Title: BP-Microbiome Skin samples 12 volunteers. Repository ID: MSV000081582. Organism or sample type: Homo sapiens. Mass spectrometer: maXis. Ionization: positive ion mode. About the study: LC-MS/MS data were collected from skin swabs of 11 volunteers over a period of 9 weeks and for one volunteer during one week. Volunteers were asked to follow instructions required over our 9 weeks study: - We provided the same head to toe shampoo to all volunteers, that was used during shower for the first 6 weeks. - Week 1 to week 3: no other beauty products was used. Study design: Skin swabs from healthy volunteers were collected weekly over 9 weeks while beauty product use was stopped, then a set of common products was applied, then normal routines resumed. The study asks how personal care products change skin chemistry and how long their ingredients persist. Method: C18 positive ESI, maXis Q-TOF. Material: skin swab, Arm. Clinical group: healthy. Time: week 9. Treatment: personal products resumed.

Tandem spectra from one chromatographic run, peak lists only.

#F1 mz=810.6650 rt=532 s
127.1465 20
227.1972 28
255.2319 100
256.2356 45
257.2574 24
269.2429 21
387.2981 30
756.8569 20
807.5891 23
810.6617 69

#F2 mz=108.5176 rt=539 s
84.9897 5
90.9745 44
97.0080 54
100.5086 53
108.5164 100

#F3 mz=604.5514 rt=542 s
89.0620 45
208.9150 43
214.1596 49
225.0527 38
241.2039 51
255.2339 100
269.2447 69
270.2249 38
325.2039 42
604.5473 85

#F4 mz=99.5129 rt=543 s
98.0072 100

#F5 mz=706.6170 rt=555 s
164.9246 54
241.2198 52
256.2258 57
269.2488 80
283.2612 77
284.2651 67
320.8313 53
366.1376 49
659.7020 59
706.6120 100

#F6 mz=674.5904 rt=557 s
117.0903 79
127.1575 49
214.0668 50
267.2336 60
279.1867 51
281.2510 100
298.7498 50
582.3778 59
672.5046 55
674.5915 63

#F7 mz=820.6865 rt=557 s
140.0676 38
281.2481 55
295.2604 63
309.2763 100
352.3106 30
551.5053 31
733.5186 33
807.5391 33
816.5632 30
820.6896 93

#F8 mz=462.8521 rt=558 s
85.1035 47
90.9765 100
127.1462 53
158.9697 45
226.9550 51
284.8217 45
287.8221 49
345.7631 40
350.8830 41
450.3867 41

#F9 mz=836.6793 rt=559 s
198.0189 35
226.9466 30
227.1969 46
253.2127 38
281.2450 100
308.9647 30
719.3521 37
832.7440 36
834.7039 56
836.6840 90

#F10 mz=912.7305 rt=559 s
117.0913 39
124.0827 30
255.2314 100
269.2495 70
283.2586 58
311.2938 35
330.2278 28
352.8106 30
910.7524 29
912.7344 72

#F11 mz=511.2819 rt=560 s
113.1350 22
116.9086 23
133.0846 24
142.9399 100
178.9161 22
202.8936 23
216.9266 22
383.1860 28
490.4714 24
511.2816 33

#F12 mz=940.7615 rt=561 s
97.0747 27
193.0212 28
255.2376 44
265.1740 28
269.2476 29
270.2512 56
283.2635 100
284.2706 30
403.7960 27
940.7628 77

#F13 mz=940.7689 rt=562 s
140.0723 10
151.0918 11
164.9187 11
255.2352 23
269.2473 32
283.2640 100
284.8082 11
936.4482 12
937.3182 11
940.7676 32

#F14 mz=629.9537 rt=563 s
115.1109 86
115.1253 24
117.0909 46
173.1536 100
175.1331 32
203.1658 25
243.1754 24
289.2386 43
295.2538 28
385.8048 25

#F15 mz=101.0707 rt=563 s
76.9322 42
101.0690 100

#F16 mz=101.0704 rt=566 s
100.0031 26
100.1085 22
101.0016 30
101.0335 18
101.0705 100
101.0875 26

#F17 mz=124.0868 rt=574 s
83.1326 13
96.8086 11
122.5464 3
124.0888 100

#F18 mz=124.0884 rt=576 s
95.0505 19
124.0871 100

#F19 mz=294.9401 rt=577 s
87.0456 34
90.9763 50
108.9892 30
146.1120 30
154.9228 22
158.9653 61
222.8545 15
226.9513 100
229.0789 16
251.9037 38

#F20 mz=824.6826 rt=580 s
133.0889 20
227.2003 27
228.2313 15
255.2307 100
256.2345 35
269.2479 16
281.2484 24
657.5593 15
730.4424 16
824.6859 88

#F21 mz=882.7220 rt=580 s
145.1230 100
217.1767 31
218.1875 15
283.2601 19
289.2352 16
361.2940 24
433.3472 15
865.6992 19
880.7410 24
882.7260 34

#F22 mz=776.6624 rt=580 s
173.1612 29
269.2482 35
281.2516 100
282.2537 40
295.2637 34
307.2646 32
309.2815 46
734.4991 25
774.5515 40
776.6636 83

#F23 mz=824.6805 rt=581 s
183.2093 18
186.1268 20
227.1999 42
254.9417 23
255.2343 100
269.2452 58
283.2668 36
488.4263 20
669.4641 20
824.6802 80

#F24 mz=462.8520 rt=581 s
91.9785 24
158.9628 100
158.9897 36
180.8678 26
183.2227 25
226.9520 72
250.8699 29
296.8795 37
354.1487 23
393.8791 26

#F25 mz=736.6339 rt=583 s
158.9632 19
256.2268 14
269.2465 100
309.2849 19
310.2746 18
365.1415 14
627.9119 16
733.6404 18
734.6536 26
736.6254 45

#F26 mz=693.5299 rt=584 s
115.1123 100
117.0930 75
173.1538 96
175.1358 58
255.9836 43
269.7174 90
307.2756 44
685.0139 46
685.5181 71
693.5275 84

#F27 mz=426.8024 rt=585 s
90.9915 75
97.1040 68
101.0974 66
190.8947 58
191.0596 51
192.8967 54
230.9781 49
358.8514 50
370.2491 57
425.2828 100

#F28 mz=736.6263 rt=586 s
133.0841 20
188.1526 19
241.2160 31
255.2278 40
260.8121 19
269.2485 100
309.2750 41
310.2790 32
311.0472 19
736.6329 51

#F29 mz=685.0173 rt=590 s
81.0300 47
115.1117 100
117.0913 76
173.1541 70
175.1314 42
231.1951 39
233.1752 55
269.7205 58
273.1810 54
289.2399 64

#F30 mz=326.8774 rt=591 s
90.9771 100
158.9649 99
159.9638 21
184.8895 29
184.9193 25
248.1257 22
258.8289 24
258.9440 35
308.1967 20
325.2797 28

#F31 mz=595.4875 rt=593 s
90.9756 21
115.1122 13
177.1179 14
181.1572 17
184.8827 15
192.1495 13
253.2180 13
459.1450 13
575.5428 12
595.4899 100

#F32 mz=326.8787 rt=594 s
90.9758 100
120.9866 20
152.0782 23
158.9627 76
159.9688 17
184.8949 28
259.8949 19
263.9034 19
279.9080 27
325.2653 27

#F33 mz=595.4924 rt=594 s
90.9765 17
107.9710 16
184.8880 16
185.8909 18
226.9513 30
256.2384 15
362.9206 25
400.8535 16
444.9987 16
595.4888 100

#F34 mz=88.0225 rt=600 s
79.0175 42
83.0255 10
88.0216 100

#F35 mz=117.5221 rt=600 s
90.0628 50
90.9497 50
98.0288 58
99.9484 100
100.0228 43
102.9829 17
107.0201 55
108.9558 30
111.0595 35
114.9563 27
